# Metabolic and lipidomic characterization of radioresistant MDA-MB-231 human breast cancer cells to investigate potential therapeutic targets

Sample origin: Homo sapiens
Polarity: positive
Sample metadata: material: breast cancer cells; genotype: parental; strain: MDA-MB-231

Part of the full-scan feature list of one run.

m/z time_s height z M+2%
795.7 22 2.9e4 - -
733.1 22 2.7e4 - -
822.1 22 2.4e4 - -
806.6 22 2.2e4 - -
684.1 22 1.9e4 - -
986.1 22 1.9e4 - -
836.6 22 1.9e4 - -
580.8 22 1.7e4 - -
1055.6 22 2.1e4 - -
797.3 22 2.0e4 - -
523.4 22 1.7e4 - -
1168.3 22 2.4e4 1 -
808.2 22 2.3e4 - -
986.3 22 2.3e4 1 -
831.2 22 2.3e4 - -
822.7 22 2.2e4 - -
780.6 22 1.8e4 - -
1032.8 22 1.7e4 1 -
794.1 22 1.7e4 - -
785.8 22 3.3e4 - -
834.6 22 2.8e4 - -
1014.7 22 2.4e4 - -
705.4 22 2.0e4 - -
735.3 22 1.9e4 - -
1038.4 22 1.8e4 1 -
811.4 22 1.8e4 - -
825.4 22 1.7e4 - -
820.5 22 3.3e4 - -
835.5 22 3.0e4 - -
833.4 22 2.2e4 - -
1008.6 22 2.1e4 - -
614.6 22 2.0e4 - -
691.1 22 1.9e4 - -
794.9 22 1.9e4 - -
747.4 22 2.4e4 - -
790.6 22 2.2e4 - -
805.2 22 3.1e4 - -
576.7 22 2.8e4 - -
721.5 22 2.7e4 - -
1035.3 22 2.4e4 - -
633.7 22 1.7e4 - -
770.6 22 1.7e4 - -
632.6 22 1.7e4 - -
895.5 23 3.3e4 - -
532.2 23 2.6e4 - -
790.1 23 2.5e4 - -
824.8 23 2.4e4 - -
590.9 23 2.3e4 - -
612.7 23 2.3e4 - -
608.0 23 2.2e4 - -
895.0 23 2.0e4 - -
795.9 23 1.8e4 - -
830.6 23 1.8e4 - -
639.1 23 1.7e4 - -
575.6 23 1.7e4 - -
810.5 23 2.7e4 - -
626.8 23 2.5e4 - -
774.2 23 2.3e4 - -
719.6 23 2.3e4 - -
719.9 23 2.3e4 - -
825.1 23 2.1e4 - -
814.5 23 2.0e4 - -
623.2 23 2.0e4 - -
707.5 23 1.9e4 - -
749.2 23 1.9e4 - -
521.9 23 1.6e4 - -
776.3 23 2.5e4 1 -
703.7 23 2.4e4 - -
596.3 23 2.1e4 - -
564.7 23 2.0e4 - -
616.0 23 1.7e4 - -
680.1 23 2.6e4 - -
798.6 23 2.3e4 - -
824.8 23 2.0e4 - -
1008.2 23 2.0e4 - -
1040.2 23 1.9e4 - -
1041.7 23 1.8e4 1 -
836.2 23 1.7e4 - -
593.9 23 2.8e4 - -
759.3 23 2.2e4 - -
676.0 23 1.8e4 - -
563.6 23 2.9e4 - -
537.2 23 1.9e4 - -
775.0 23 2.4e4 - -
706.4 23 2.2e4 - -
944.0 23 2.1e4 1 -
522.6 23 2.0e4 - -
591.5 23 1.7e4 - -
791.2 23 2.0e4 - -
641.8 23 1.9e4 - -
776.4 23 1.8e4 - -
809.5 23 1.8e4 - -
1056.1 23 1.7e4 - -
772.8 23 1.7e4 - -
641.6 23 1.6e4 - -
785.6 24 3.4e4 - -
895.9 24 3.0e4 - -
824.1 24 2.3e4 - -
585.2 24 2.3e4 - -
805.6 24 2.2e4 - -
685.3 24 2.1e4 - -
576.2 24 1.9e4 - -
523.0 24 1.8e4 - -
795.6 24 1.8e4 - -
633.0 24 1.8e4 - -
680.1 24 1.8e4 - -
565.0 24 1.7e4 - -
598.6 24 1.7e4 - -
642.6 24 1.6e4 - -
772.9 24 1.6e4 - -
733.2 24 2.2e4 - -
623.2 24 2.1e4 - -
585.3 24 1.9e4 - -
844.8 24 1.7e4 - -
783.8 24 1.7e4 - -
679.5 24 1.7e4 - -
611.8 24 2.7e4 - -
784.2 24 2.3e4 - -
1035.6 24 2.2e4 - -
1169.7 24 2.1e4 - -
797.1 24 1.8e4 - -
826.0 24 1.8e4 1 -
627.5 24 1.7e4 - -
834.3 24 2.7e4 - -
796.5 24 2.5e4 - -
895.9 24 2.3e4 - -
1071.8 24 2.0e4 - -
685.1 24 2.0e4 - -
944.7 24 1.8e4 - -
831.6 24 1.8e4 - -
896.8 24 3.2e4 - -
782.5 24 3.1e4 - -
762.6 24 3.0e4 - -
768.5 24 2.9e4 - -
782.6 24 2.8e4 - -
704.4 24 2.2e4 - -
1072.3 24 2.2e4 - -
746.0 24 2.0e4 - -
1039.2 24 1.9e4 1 -
831.7 24 1.8e4 - -
790.7 24 2.6e4 1 -
614.8 24 2.3e4 - -
782.9 24 2.1e4 - -
733.5 24 3.3e4 - -
734.4 24 3.2e4 - -
578.0 24 3.2e4 - -
1168.3 24 3.0e4 - -
684.1 24 2.2e4 - -
1042.3 24 2.0e4 - -
812.0 24 1.7e4 - -
624.4 24 2.4e4 - -
1034.8 24 2.1e4 - -
794.5 24 2.0e4 - -
630.8 24 1.7e4 - -
693.0 24 1.7e4 - -
756.5 24 1.7e4 - -
577.5 25 2.8e4 - -
641.1 25 2.8e4 - -
748.6 25 1.9e4 - -
817.1 25 3.4e4 - -
577.4 25 2.2e4 - -
835.0 25 2.2e4 1 -
1058.0 25 1.9e4 - -
777.4 25 1.8e4 - -
616.7 25 1.7e4 - -
1010.0 25 3.1e4 - -
896.5 25 2.3e4 1 -
1036.3 25 2.3e4 - -
685.8 25 1.7e4 - -
1027.1 25 1.7e4 - -
816.5 25 3.0e4 - -
985.4 25 2.6e4 - -
815.4 25 2.6e4 - -
896.2 25 2.4e4 1 -
750.4 25 2.4e4 - -
814.6 25 2.4e4 - -
811.4 25 2.2e4 - -
585.1 25 2.1e4 - -
724.6 25 1.8e4 - -
720.9 25 1.7e4 - -
1033.2 25 2.6e4 - -
592.3 25 2.6e4 - -
757.9 25 2.0e4 - -
794.4 25 1.9e4 - -
598.9 25 1.8e4 - -
770.2 25 1.7e4 - -
832.2 25 2.2e4 - -
775.4 25 2.0e4 - -
746.9 25 2.6e4 - -
1169.4 25 2.3e4 - -
793.3 25 2.0e4 - -
564.1 25 1.8e4 - -
580.3 25 1.7e4 - -
795.5 25 1.7e4 - -
758.9 25 3.1e4 - -
1102.3 25 2.5e4 - -
822.9 25 2.3e4 - -
790.9 25 2.1e4 - -
806.4 25 2.1e4 - -
830.7 25 1.8e4 - -
777.1 25 1.7e4 - -
608.4 26 3.2e4 - -
703.3 26 2.3e4 - -
806.1 26 2.1e4 - -
508.8 26 2.0e4 - -
772.6 26 1.8e4 - -
1034.2 26 1.8e4 - -
985.3 26 2.6e4 - -
721.6 26 2.3e4 - -
670.2 26 2.0e4 - -
1031.8 26 1.7e4 - -
598.1 26 1.7e4 - -
754.5 26 1.7e4 - -
843.6 26 3.2e4 - -
748.7 26 2.9e4 - -
704.5 26 2.5e4 - -
766.4 26 2.1e4 - -
1168.4 26 2.0e4 - -
632.9 26 1.9e4 - -
1055.3 26 1.9e4 - -
1042.0 26 1.9e4 - -
578.8 26 3.3e4 - -
706.6 26 2.5e4 - -
797.3 26 2.2e4 - -
806.8 26 2.2e4 - -
774.7 26 2.2e4 - -
680.9 26 1.7e4 - -
628.4 26 1.7e4 - -
813.5 26 1.6e4 - -
1036.5 26 3.1e4 - -
735.5 26 2.8e4 - -
724.4 26 2.0e4 - -
535.1 26 1.8e4 - -
903.9 26 1.7e4 - -
676.5 26 1.7e4 - -
595.4 26 3.4e4 - -
508.6 26 2.9e4 - -
585.2 26 2.6e4 - -
625.2 26 2.5e4 - -
834.0 26 2.0e4 - -
537.1 26 1.7e4 - -
730.5 26 2.0e4 - -
823.8 26 2.0e4 - -
812.4 26 1.8e4 - -
816.9 26 2.8e4 - -
784.0 26 2.0e4 - -
707.5 26 1.7e4 - -
789.8 27 3.1e4 - -
808.5 27 2.6e4 - -
813.7 27 2.3e4 - -
1070.5 27 2.2e4 1 -
842.3 27 1.7e4 - -
655.0 27 1.6e4 - -
617.0 27 2.0e4 - -
616.7 27 1.9e4 - -
612.5 27 1.8e4 - -
643.3 27 1.8e4 - -
721.4 27 2.9e4 - -
1009.7 27 2.6e4 - -
686.1 27 1.9e4 - -
1037.6 27 1.8e4 - -
1044.0 27 1.7e4 - -
532.2 27 3.0e4 1 -
1037.3 27 2.5e4 - -
812.7 27 2.0e4 - -
684.1 27 1.9e4 - -
562.9 27 2.9e4 - -
576.7 27 2.2e4 - -
686.7 27 1.9e4 - -
717.6 27 1.8e4 - -
703.8 27 1.7e4 - -
794.8 27 1.7e4 - -
598.4 27 1.6e4 - -
821.0 27 2.8e4 - -
1035.5 27 2.2e4 - -
780.5 27 2.1e4 - -
1070.8 27 1.9e4 - -
944.1 27 1.7e4 - -
578.6 27 3.4e4 - -
720.0 27 3.2e4 - -
609.3 27 3.1e4 - -
564.3 27 2.2e4 - -
792.5 27 1.9e4 - -
642.0 27 1.7e4 - -
532.1 27 2.7e4 - -
798.8 27 2.6e4 - -
748.4 27 2.3e4 - -
632.9 27 1.6e4 - -
824.5 28 2.3e4 - -
596.0 28 2.3e4 1 -
642.6 28 2.0e4 - -
1020.7 28 2.0e4 - -
640.4 28 1.8e4 - -
508.4 28 1.8e4 - -
693.2 28 1.7e4 - -
814.0 28 1.7e4 - -
627.0 28 3.1e4 - -
759.4 28 3.0e4 - -
721.0 28 2.4e4 1 -
1039.1 28 2.0e4 - -
616.0 28 1.9e4 - -
842.9 28 1.7e4 - -
627.2 28 2.2e4 - -
623.5 28 2.2e4 - -
1095.6 28 2.2e4 - -
795.5 28 2.1e4 - -
606.7 28 2.0e4 - -
624.7 28 2.0e4 - -
537.1 28 1.9e4 - -
825.8 28 1.9e4 - -
766.4 28 1.8e4 - -
985.4 28 2.8e4 - -
1036.7 28 2.6e4 - -
585.0 28 2.5e4 1 -
897.7 28 1.7e4 - -
1034.5 28 1.7e4 - -
686.0 28 1.7e4 - -
792.1 28 1.6e4 - -
1036.6 28 2.7e4 - -
608.0 28 2.6e4 - -
835.0 28 2.1e4 - -
776.0 28 2.0e4 - -
836.8 28 1.9e4 - -
1031.9 28 1.8e4 - -
763.2 28 1.7e4 - -
631.1 28 1.7e4 - -
832.2 28 2.4e4 - -
575.8 28 2.2e4 - -
792.4 28 2.1e4 1 -
1032.6 28 2.1e4 - -
774.2 28 1.9e4 - -
1035.9 28 2.5e4 - -
718.7 28 2.2e4 - -
960.2 28 1.9e4 - -
784.1 28 1.8e4 - -
679.9 28 1.8e4 - -
1070.3 28 1.8e4 - -
642.5 28 1.7e4 - -
985.8 28 1.7e4 - -
746.8 28 3.1e4 - -
1009.8 28 2.8e4 - -
768.6 28 2.5e4 - -
822.9 28 2.4e4 - -
532.4 28 2.3e4 - -
614.0 28 2.2e4 - -
896.6 28 2.0e4 1 -
639.5 28 1.9e4 - -
748.5 28 1.8e4 - -
1043.6 28 1.7e4 - -
716.5 28 1.7e4 - -
895.9 28 2.9e4 - -
831.7 28 2.2e4 - -
596.9 28 1.8e4 - -
813.4 28 1.8e4 - -
598.5 28 1.7e4 - -
731.5 28 1.6e4 - -
595.2 29 3.2e4 - -
623.7 29 2.0e4 - -
576.2 29 1.9e4 - -
522.5 29 1.8e4 - -
768.4 29 3.2e4 - -
823.2 29 3.1e4 - -
590.9 29 2.4e4 - -
783.3 29 2.0e4 - -
627.9 29 1.9e4 - -
811.0 29 1.9e4 - -
680.0 29 1.7e4 - -
759.5 29 2.8e4 - -
639.2 29 2.0e4 - -
632.8 29 1.8e4 - -
623.9 29 1.8e4 - -
1054.9 29 1.7e4 1 -
844.1 29 1.7e4 - -
762.5 29 3.0e4 - -
763.0 29 2.1e4 - -
579.6 29 2.0e4 - -
808.2 29 1.7e4 - -
592.0 29 2.3e4 - -
791.9 29 2.2e4 - -
598.8 29 2.1e4 - -
1042.6 29 2.0e4 - -
806.6 29 1.9e4 - -
1072.5 29 1.9e4 - -
730.6 29 1.9e4 - -
625.8 29 1.8e4 - -
1048.2 29 1.8e4 - -
747.5 29 2.1e4 - -
836.0 29 2.0e4 - -
960.0 29 1.8e4 - -
749.3 29 1.8e4 - -
780.4 29 1.8e4 - -
1033.4 29 1.6e4 - -
692.8 29 1.6e4 - -
815.1 29 2.8e4 - -
1008.9 29 2.8e4 - -
626.5 29 2.7e4 - -
579.2 29 2.6e4 - -
585.3 29 2.5e4 - -
829.1 29 2.0e4 - -
607.0 29 1.8e4 - -
